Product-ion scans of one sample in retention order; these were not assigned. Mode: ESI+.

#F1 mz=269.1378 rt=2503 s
very strong (> 50 %):
56.9220 70.9810 100.0590
strong (15–50 %):
68.9711 82.9470 88.0270 97.0850 103.0550 120.9510 158.0520 168.1651 199.9211 210.2271 214.1491 228.1120 252.1151
medium (4–15 %):
55.9450 81.9701 85.0890 113.9461 137.0760 154.0551

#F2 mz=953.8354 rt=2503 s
very strong (> 50 %):
352.4060 629.4811 768.8610
strong (15–50 %):
83.1190 85.9240 96.9471 122.0460 264.2770 313.3140 452.2451 549.5370 551.6591 554.0211 557.3860 574.2800 577.6010 606.5200 625.3710 628.8340 648.7790 653.5180 716.9730

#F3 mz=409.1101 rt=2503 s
very strong (> 50 %):
229.0190
strong (15–50 %):
270.8540 271.2191
medium (4–15 %):
69.0200 81.0160 83.0431 97.0490 123.0590 135.0731 149.1310 175.0131 349.1760 352.9441 354.6520 355.0250 356.7630 367.2910 380.9081 391.2740
weak (≤ 4 %):
177.2101 203.0870 333.3721

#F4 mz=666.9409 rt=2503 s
very strong (> 50 %):
500.8880 516.0310 542.8060 624.9320
strong (15–50 %):
80.9940 134.9370 146.9980 148.9800 358.8770 370.2941 371.3160 403.3291 404.2471 431.9701 445.7941 457.7291 458.8400 473.5700 513.8650 515.6860 582.8900 625.4280

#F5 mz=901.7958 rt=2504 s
very strong (> 50 %):
578.5341 579.5830 580.6310
strong (15–50 %):
81.0680 95.0700 204.1861 314.2530 340.3621 601.5970 602.5460 627.5840
medium (4–15 %):
83.0940 97.0680 109.0861 203.2271 288.3311 313.3640 315.2520 339.2591 341.3270 577.5090 628.5100

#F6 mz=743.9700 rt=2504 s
very strong (> 50 %):
496.8650 511.8491 538.9110 620.8800 743.9800
strong (15–50 %):
384.7310 412.6540 427.6660 454.8321 469.6880 525.9570
medium (4–15 %):
184.0160 413.2600 426.8080 470.1350 483.7961 485.0040 497.5331 515.7090 578.6021 579.0150 702.1860

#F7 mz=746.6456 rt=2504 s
very strong (> 50 %):
74.0681 184.0350
medium (4–15 %):
286.3030 541.9790 622.4420 623.9000
weak (≤ 4 %):
184.9811 498.8730 528.8610 605.7130 622.8950

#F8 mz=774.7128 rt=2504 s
very strong (> 50 %):
184.1030 314.3440
strong (15–50 %):
102.1180 467.8911 509.8940 513.8970 541.9340 577.9451 605.0580 715.0540
medium (4–15 %):
185.0020 355.6801 383.7250 424.7701 425.6910 426.0490 440.7820 482.7740 494.9440 552.1210 563.7800 590.8590

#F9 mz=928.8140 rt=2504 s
very strong (> 50 %):
135.1140 341.3890 579.5491 605.5811 606.5440 627.5270 628.5450 629.4710
strong (15–50 %):
83.9771 99.9700 109.1190 119.0490 132.1261 247.3100 264.2120 315.2321 566.8190 604.3470 607.2760 607.6340 876.8970 894.0660

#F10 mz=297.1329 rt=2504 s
very strong (> 50 %):
226.9971
strong (15–50 %):
54.9600 69.0821 71.0400 73.0360 81.1141 91.0560 225.0490 229.0630 282.9690
medium (4–15 %):
73.9600 83.0050 85.0740 92.9820 97.1300 107.0660 109.0940 123.0021 133.0391 225.9000 280.8390 281.2490

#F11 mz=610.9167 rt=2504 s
very strong (> 50 %):
355.0660 355.9890
strong (15–50 %):
239.0800 239.9750 299.1501 356.8190 416.0321 426.8190 468.7141 510.7960 514.8301 543.0290
medium (4–15 %):
73.0920 91.0580 148.8820 285.0540 299.9330 355.4150 356.3840 441.8740 511.1441 575.4971

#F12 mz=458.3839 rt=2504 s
very strong (> 50 %):
127.0731
strong (15–50 %):
88.0611 109.0250 123.1301 181.1110 199.0370 203.1340 308.3510
medium (4–15 %):
56.9020 70.9590 84.0650 85.1170 102.1410 139.0160 153.1590 185.0800 201.8970 311.2960 339.0450 387.4270 398.4350 439.2341

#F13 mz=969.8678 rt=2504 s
very strong (> 50 %):
88.0631
strong (15–50 %):
89.1060
medium (4–15 %):
216.9420 223.2080 273.8831 343.1120 511.6150 573.3810 580.5660 626.8300 717.6251 748.3070 782.7460 934.5180
weak (≤ 4 %):
225.0570 424.9290 576.8260 592.7051 597.8810 609.1170 653.9230 951.8930

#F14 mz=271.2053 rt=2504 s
very strong (> 50 %):
56.9761 69.0240 70.9891 95.0281 142.1020 147.0530 253.1511
strong (15–50 %):
54.9820 82.9870 109.1110 123.1261 135.0640 137.0171 154.9390 159.0690 169.1151 185.0461 187.0180 197.0280 211.0941 228.9010 229.2780

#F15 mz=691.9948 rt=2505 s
very strong (> 50 %):
369.3730 370.3571
strong (15–50 %):
147.1090 522.8890 550.1180
medium (4–15 %):
109.1150 121.0260 135.0390 136.0231 161.0670 175.0640 215.2171 243.2231 244.0661 423.8840 465.8111 480.8911 507.8051 508.1841 509.0150 581.9951 631.9350

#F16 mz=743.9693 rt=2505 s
very strong (> 50 %):
184.0870
strong (15–50 %):
497.8220 512.8370 539.9890 621.9580
medium (4–15 %):
86.0701 384.7060 412.9930 413.7501 427.6830 454.8000 456.1261 469.8390 470.6641 471.1040 481.9110 484.6620 513.3311 527.0131 538.5220 620.9141 621.3410

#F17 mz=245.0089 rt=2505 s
very strong (> 50 %):
54.9280 57.0060 83.0380 118.9871 144.9980 161.0000 163.0400 217.1140
strong (15–50 %):
66.9220 84.0900 86.9731 95.0780 97.0510 99.1121 104.9960 111.0511 121.0831 123.0981 142.8531 170.9851 175.2141 227.0300

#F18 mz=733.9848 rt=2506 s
very strong (> 50 %):
184.1070
strong (15–50 %):
339.4221 468.7130 472.8040 510.8170 514.4930 514.8760 550.0150 574.4110 578.8060 579.1340 655.8020
medium (4–15 %):
280.1681 325.7910 369.1300 384.9210 507.2880 507.9460 527.0240 540.1370 554.3200 595.8810

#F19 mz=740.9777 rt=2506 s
very strong (> 50 %):
184.0440
strong (15–50 %):
184.8191 424.7921 467.4980 493.8950 508.6780 536.0200 617.7380
medium (4–15 %):
186.1661 227.1581 256.0311 266.2161 414.9611 427.4451 466.7231 481.0891 507.7730 522.8730 585.8961 662.0151 680.8671 712.8690

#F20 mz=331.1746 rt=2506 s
very strong (> 50 %):
99.0001
medium (4–15 %):
54.9740 57.0131 68.8961 71.0450 73.0860 81.0870 91.0500 95.1280 101.0520 108.0011 117.0940 121.0540 123.0510 149.0891 175.0670 176.8491 225.0310 229.0301 231.0570 271.1600 313.2830

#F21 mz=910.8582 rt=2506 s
very strong (> 50 %):
264.2241 612.5940
strong (15–50 %):
184.0641 613.5200
medium (4–15 %):
97.0271 109.0670 119.0111 133.1430 148.9040 192.7771 228.0940 282.8390 440.8340 483.7440 511.1090 563.4760 603.5931 604.5170 606.5570 625.5390 787.2521 892.9860

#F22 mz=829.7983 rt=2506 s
very strong (> 50 %):
571.6360
strong (15–50 %):
523.5081 524.5590 570.5310
medium (4–15 %):
184.0880 225.2030
weak (≤ 4 %):
81.0230 85.0701 109.1480 226.2701 272.2950 571.2271 647.5200 771.6100

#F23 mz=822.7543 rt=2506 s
very strong (> 50 %):
184.0740 524.5460 549.5601 550.5231 578.5610
strong (15–50 %):
95.1011 523.5820 577.4431 577.7510
medium (4–15 %):
81.0710 82.9481 123.1480 185.0970 211.1830 522.5140 550.9150 551.2841 552.4580 564.4271 578.2200 640.6710 764.6771

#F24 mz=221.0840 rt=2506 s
very strong (> 50 %):
149.0011
strong (15–50 %):
73.0130 91.0220
medium (4–15 %):
44.9171 56.9740 74.9700 92.0270 93.0220 95.0810 121.0230 123.0680 177.0300 209.0330
weak (≤ 4 %):
69.0450 81.0340 107.0770 109.1371 111.0960 135.0320 139.1050 162.9821 166.8770

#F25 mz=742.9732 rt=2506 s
very strong (> 50 %):
184.1111 453.7770 510.7841 537.9741 619.8710 742.9741
strong (15–50 %):
161.1000 369.3830 383.6530 397.3450 411.9030 426.7890 468.7100 495.7900 577.7111 725.2820
medium (4–15 %):
398.8340 427.9790 496.1960 509.7790 512.0420 619.2820

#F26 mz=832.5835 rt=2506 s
very strong (> 50 %):
184.1171 649.5281
strong (15–50 %):
146.8970 299.1680 355.1460 525.4401 572.5500 573.5360 773.5410
medium (4–15 %):
149.0290 167.0721 224.9680 239.0901 285.0540 354.8190 524.6000 526.3361 526.6820 561.4790 571.4930 571.8220 627.6950

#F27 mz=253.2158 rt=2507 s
very strong (> 50 %):
56.9491 98.9580 141.0251 197.0081
strong (15–50 %):
66.9020 68.9630 80.9930 83.0520 85.0630 95.0620 97.0960 109.0660 123.1530 179.0141 225.1120 235.1520
medium (4–15 %):
71.0330 111.0510 132.9910 137.0700 147.1671 229.0740

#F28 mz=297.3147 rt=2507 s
very strong (> 50 %):
227.0141
strong (15–50 %):
54.9141 56.9921 68.9440 72.9810 81.0421 83.0291 91.0301 95.0181 97.0790 225.0090 226.1100 279.2700 280.9970
medium (4–15 %):
70.9700 85.1101 93.0560 120.9850 181.0770 199.1360 229.1350 283.0090

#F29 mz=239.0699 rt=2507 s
very strong (> 50 %):
220.9521 239.0661
strong (15–50 %):
56.9591 73.0250 89.0510 91.0021 104.9940 123.0830 132.9920
medium (4–15 %):
68.9120 81.1131 83.0220 85.0970 97.1311 109.0090 118.9811 137.0991 147.0100 151.0400 162.9901 193.0761 196.9971

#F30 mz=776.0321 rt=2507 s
very strong (> 50 %):
426.7480 511.0020 542.8881 715.9941
strong (15–50 %):
356.7921 384.8311 468.8200 483.8260 514.8130 526.8450 552.9171 578.9060 592.0410 606.1710
medium (4–15 %):
102.0750 400.0270 400.7550 441.8800 515.7560 526.0350 563.8750 564.9490

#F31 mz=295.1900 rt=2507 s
very strong (> 50 %):
225.0571
strong (15–50 %):
73.0630 90.9660 227.0530
medium (4–15 %):
56.9551
weak (≤ 4 %):
175.0170 193.1460 221.0840 222.1051 249.1390 277.1190

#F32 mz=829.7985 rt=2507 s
very strong (> 50 %):
571.5551 572.5811
strong (15–50 %):
524.5370 525.5190 570.6310
medium (4–15 %):
225.1841 226.0950 272.2670 523.5380
weak (≤ 4 %):
71.0331 81.0151 83.1011 97.0960 109.1280 111.0290 121.1500 123.1250 184.0610 273.2900 299.1230 354.9870 523.9970

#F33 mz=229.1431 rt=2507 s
very strong (> 50 %):
100.0800
strong (15–50 %):
54.9660 69.0350 108.0410
medium (4–15 %):
57.0070 67.0080 71.0120 80.9571 83.0790 88.0820 95.0871 101.0580 104.8980 109.0480 111.0820 114.1170 115.0400 141.0971 151.0100 159.1280 173.0381 201.1131

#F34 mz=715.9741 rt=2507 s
very strong (> 50 %):
384.7440 426.8350 468.8370 510.9091 578.9410
strong (15–50 %):
356.8070 400.7760 441.8120 483.8260 514.8980 542.8060 565.0240 591.9210 606.0181
medium (4–15 %):
398.7250 399.9620 426.0060 440.9460 469.3920 515.8760 521.9321 543.1570

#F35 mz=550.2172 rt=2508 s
very strong (> 50 %):
384.7670 426.7570
strong (15–50 %):
356.7020 468.8580 510.8960
medium (4–15 %):
222.0000 223.0950 239.0940 240.1550 241.1140 383.8180
weak (≤ 4 %):
148.9521 221.1200 224.0290 225.0650 227.0461 241.9340 296.0690 299.8730 301.8511 355.9380 372.1620

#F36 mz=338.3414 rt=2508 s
very strong (> 50 %):
56.9650 100.0690 210.1510 213.1691 249.2130
strong (15–50 %):
54.9450 59.0111 68.9700 82.9911 85.0570 87.9920 95.0901 102.0400 111.0260 123.1610 165.0560 182.0730 209.1171 227.1160 277.2050 305.1741 326.2291

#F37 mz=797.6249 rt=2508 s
very strong (> 50 %):
184.0491
medium (4–15 %):
86.0460 185.0251 523.4480 524.4421 538.5000
weak (≤ 4 %):
81.0520 123.0770 203.0831 509.4820 537.4230 551.4880 552.6691

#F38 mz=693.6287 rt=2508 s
very strong (> 50 %):
509.8820 552.0021
strong (15–50 %):
371.4211 372.3860 399.8230 467.8590 510.8260 511.1950 524.9980 583.9250 633.8921
medium (4–15 %):
356.9940 370.8070 383.9091 398.8660 424.5060 425.4970 425.9150 426.9900 439.6760 469.0551 482.9330

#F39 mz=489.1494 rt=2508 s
very strong (> 50 %):
104.9361 411.1291
strong (15–50 %):
119.0261 123.0121 377.0290 418.9821 433.3160
medium (4–15 %):
73.0651 91.0841 95.1161 120.0851 271.3061 333.3870 371.0070 384.4080 397.1511 400.6841 425.1800 429.2130 447.1211 453.2701 471.4690

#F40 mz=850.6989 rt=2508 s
very strong (> 50 %):
550.5551 551.5261 577.5430 579.5751
strong (15–50 %):
81.0421 184.0240 549.5541 576.5400 578.5770 604.6000 605.6121
medium (4–15 %):
83.0621 85.0340 95.0370 95.9631 97.0881 109.1010 123.0650 135.0250 265.1931 575.5750 603.6760

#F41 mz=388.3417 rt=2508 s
very strong (> 50 %):
111.0291 129.0670 147.0130
strong (15–50 %):
101.0991 355.1290 388.3441
medium (4–15 %):
56.9770 71.0490 73.0570 91.0611 225.0431 225.9840 227.1131 228.0501 239.9300 241.2951 285.1731 301.0660
weak (≤ 4 %):
83.0851 88.0661 123.1150 223.1651

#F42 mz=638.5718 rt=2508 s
very strong (> 50 %):
339.2620 603.5651
strong (15–50 %):
337.0041 358.8801 386.7150 402.8921 444.8191 472.8441 526.2080 582.3090 585.5131 604.0600 620.6780
medium (4–15 %):
265.1111 341.4100 458.4970 498.8751 502.1071 514.8710 557.0560 578.3180 622.6301

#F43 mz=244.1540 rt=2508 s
very strong (> 50 %):
54.9751 83.0950
strong (15–50 %):
72.9671
medium (4–15 %):
57.0101 68.9600 80.9851 111.9470 121.0100 132.0841 135.1780 141.8670 157.9841 159.8951 169.9890 188.0230 191.1000 198.1100 215.7520 216.0600 226.1880
weak (≤ 4 %):
84.9530 97.0451

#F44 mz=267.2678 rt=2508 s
very strong (> 50 %):
56.9721
strong (15–50 %):
69.0180 95.0881 97.0200 123.0421 137.0850 149.0491 151.1030 165.0611 249.0390
medium (4–15 %):
54.9810 71.1020 80.9160 82.9951 98.9441 101.0581 106.9960 111.1100 119.1540 120.9971 133.0850 147.1060

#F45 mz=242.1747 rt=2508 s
very strong (> 50 %):
56.9630
strong (15–50 %):
55.0690 69.0301 69.9831 72.0330 88.0320 99.1320 109.0220 111.0920 123.0901 137.0350 140.1190 151.0140 158.0280 182.2040 184.9570 200.1120 215.9200 224.1140
medium (4–15 %):
147.0241 163.9720 196.0530

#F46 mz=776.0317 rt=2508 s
very strong (> 50 %):
511.9100
strong (15–50 %):
385.8850 426.8570 427.8420 442.6940 468.8470 469.7740 484.7890 515.7980 542.9250 543.8660 579.8821 606.9700 716.9700
medium (4–15 %):
400.8070 470.0921 510.9070 516.7620 554.0260 565.8520 592.8160 593.2141

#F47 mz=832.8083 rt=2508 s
very strong (> 50 %):
571.6510 572.6140 573.5811
strong (15–50 %):
184.0771 524.5400 525.5120 526.4951 649.5621
medium (4–15 %):
83.0110 86.1140 95.0790 225.2130 226.1611 273.2851 523.5560 570.6290 773.5071
weak (≤ 4 %):
70.9800 81.0240 97.1050 146.9710 272.2920

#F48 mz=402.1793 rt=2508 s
very strong (> 50 %):
99.0790 224.9240 225.9731 240.0390 296.1111
strong (15–50 %):
100.0571 148.9571 171.1391 221.0560 222.0980 238.8870 239.2930 295.1750 314.1430
medium (4–15 %):
73.0730 90.9280 129.0511 150.0881 167.0760 298.9081 299.8730 300.2320

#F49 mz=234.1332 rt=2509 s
very strong (> 50 %):
111.0590 155.0130 173.0851 217.1150
strong (15–50 %):
57.0730 101.0490 199.0190
medium (4–15 %):
55.0030 58.9580 83.0730 98.9551 128.9301 131.1681 147.0831 215.9341
weak (≤ 4 %):
42.9151 121.0091 156.9251 175.0940 188.0990 190.0861 205.9290

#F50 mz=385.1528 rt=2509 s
very strong (> 50 %):
227.0060
strong (15–50 %):
90.9660 149.1650 150.9710 167.0420 221.0141 222.9380 225.0721 226.0150 239.0370 240.9480 297.0770 298.1940 301.0300 359.1390
medium (4–15 %):
73.0170 161.8840 228.8761 241.2920 246.0100 299.1041 300.0161

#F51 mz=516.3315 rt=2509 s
very strong (> 50 %):
119.0910
strong (15–50 %):
85.1130 88.0970 134.9930 327.3411 355.3300
medium (4–15 %):
56.9620 74.0650 90.0521 108.8900 121.0010 127.0200 130.9240 151.1750 154.8540 183.9240 387.0821 413.3611 415.2510 426.4650 488.3040 498.7190

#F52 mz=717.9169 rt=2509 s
very strong (> 50 %):
386.8160 428.8330 512.9190 523.7860 580.8940 607.9730
strong (15–50 %):
184.1150 358.6771 400.6650 401.8490 402.6561 426.8751 427.7661 443.7440 470.9731 484.8730 485.5850 495.8660 516.5731 516.9691 544.8571 593.9380

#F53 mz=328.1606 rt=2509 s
very strong (> 50 %):
221.0580 238.8980 239.2390
strong (15–50 %):
98.9791 225.0650
medium (4–15 %):
56.9921 71.0840 72.9361 84.0970 90.9711 94.9680 123.1590 127.0290 141.9531 153.0310 153.9690 226.9010 229.0011 234.1820 241.1610 243.8490 311.2910

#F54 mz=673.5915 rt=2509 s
very strong (> 50 %):
123.1361 146.9991 507.9000 522.7880
strong (15–50 %):
80.9790 108.9820 111.0760 135.1730 161.0520 189.1330 201.2280 219.2120 269.2980 356.7591 371.1610 439.1680 439.6551 465.5461 465.9290 524.0320 550.0960 655.5261

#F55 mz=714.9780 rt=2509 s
very strong (> 50 %):
383.7890 425.7900 467.9270 509.9270
strong (15–50 %):
355.7000 397.8081 399.7260 440.8480 513.9320 541.9841 577.8740 590.9130 605.0130
medium (4–15 %):
369.4080 399.0660 441.7200 466.8460 482.8000 483.1441 514.8560 563.9050 578.3540

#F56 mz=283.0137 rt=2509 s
very strong (> 50 %):
142.1270
strong (15–50 %):
88.0731
medium (4–15 %):
54.9631

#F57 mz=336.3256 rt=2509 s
very strong (> 50 %):
80.9540 95.0050
strong (15–50 %):
54.9170 57.0851 67.0891 71.0130 83.0441 85.1131 97.0770 102.1160 107.1481 109.0661 121.0220 123.0730 133.0941 149.0270 150.0920 193.1830 209.0331 276.0970 312.3760 318.0471

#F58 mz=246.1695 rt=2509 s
very strong (> 50 %):
114.9810
strong (15–50 %):
54.9340 69.0180 83.0051 161.9460 217.9890
medium (4–15 %):
68.0250 73.0580 94.9740 97.0650 101.0171 121.1001 129.0330 135.0890 143.9211 147.0591 150.9611 159.8200 171.8860 192.9841 211.2411 229.1931

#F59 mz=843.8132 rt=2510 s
very strong (> 50 %):
184.0661
strong (15–50 %):
185.1561 523.4941 570.6380 825.5441
medium (4–15 %):
82.9791 135.1240 219.2241 294.9630 327.8770 375.2700 426.8770 484.3591 547.6720 559.4630 571.0760 591.3071 642.7051 662.6040 731.7690 777.4650 826.1100

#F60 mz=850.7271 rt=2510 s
very strong (> 50 %):
550.5440 551.5870 576.5031 577.5870 579.5751
strong (15–50 %):
549.5031 578.5400 604.6040 605.5861
medium (4–15 %):
81.0601 83.0680 95.0510 97.0791 109.1021 121.1460 123.1151 135.1770 184.0860 239.2900 265.3000 266.2161 575.5571

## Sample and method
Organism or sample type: Homo sapiens
Mass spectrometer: Orbitrap Eclipse
Method: MS/MS in quadrupole linear ion trap
Material: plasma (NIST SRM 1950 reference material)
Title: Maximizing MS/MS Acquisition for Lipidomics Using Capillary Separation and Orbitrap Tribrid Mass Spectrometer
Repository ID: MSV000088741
